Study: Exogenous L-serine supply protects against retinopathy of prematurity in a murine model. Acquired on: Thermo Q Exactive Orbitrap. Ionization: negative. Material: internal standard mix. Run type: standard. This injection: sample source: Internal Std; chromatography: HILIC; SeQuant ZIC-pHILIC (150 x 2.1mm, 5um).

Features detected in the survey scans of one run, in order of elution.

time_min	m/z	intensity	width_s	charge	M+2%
28.87	185.046	7.1e3	6	-	-
28.87	78.364	7.1e3	38	-	-
28.89	172.998	3.7e4	26	-	-
28.89	154.981	2.0e4	27	-	-
28.89	106.059	1.2e4	34	-	-
28.89	173.082	8.4e3	25	-	-
28.89	221.806	6.8e3	37	-	-
28.92	135.030	1.0e4	21	-	-
28.92	180.077	7.6e3	29	-	-
28.94	176.928	3.0e4	189	-	-
28.94	93.008	1.1e4	37	-	-
28.94	156.055	8.3e3	29	-	-
28.94	241.083	7.8e3	32	-	-
28.94	210.077	6.6e3	26	-	-
28.96	168.987	6.3e3	18	-	-
28.98	88.465	6.1e3	63	-	-
29.01	84.454	7.6e3	18	-	-
29.03	173.960	1.0e4	85	-	-
29.05	149.046	2.2e4	32	-	-
29.05	78.364	6.4e3	12	-	-
29.07	172.915	3.6e4	6	-	-
29.07	216.921	1.5e4	16	-	-
29.12	180.990	7.6e3	25	-	-
29.17	499.149	6.5e3	19	-	-
29.19	84.453	6.7e3	11	-	-
29.21	76.957	1.5e4	18	-	-
29.23	147.030	8.0e3	15	-	-
29.23	88.465	6.5e3	21	-	-
29.26	172.997	3.3e4	11	-	-
29.26	173.082	6.8e3	26	-	-
29.28	276.888	6.3e3	133	-	-
29.30	216.921	1.8e4	19	-	-
29.30	256.895	6.3e3	67	-	-
29.46	84.453	7.4e3	35	-	-
29.48	76.981	1.6e4	19	-	-
29.51	172.916	3.8e4	12	-	-
29.51	154.912	1.8e4	16	-	-
29.51	76.957	1.6e4	15	-	-
29.51	118.992	1.4e4	12	-	-
29.51	106.020	9.6e3	37	-	-
29.51	117.019	8.0e3	15	-	-
29.53	221.806	7.3e3	20	-	-
29.53	199.061	7.2e3	27	-	-
29.53	149.034	6.6e3	23	-	-
29.58	136.935	2.2e4	12	-	-
29.60	107.037	7.7e3	26	-	-
29.62	216.921	1.5e4	20	-	-
29.69	382.904	6.2e3	26	-	-
29.82	136.935	2.4e4	14	-	-
29.85	78.363	6.2e3	39	-	-
29.87	123.019	9.2e3	49	-	-
29.87	225.088	7.8e3	8	-	-
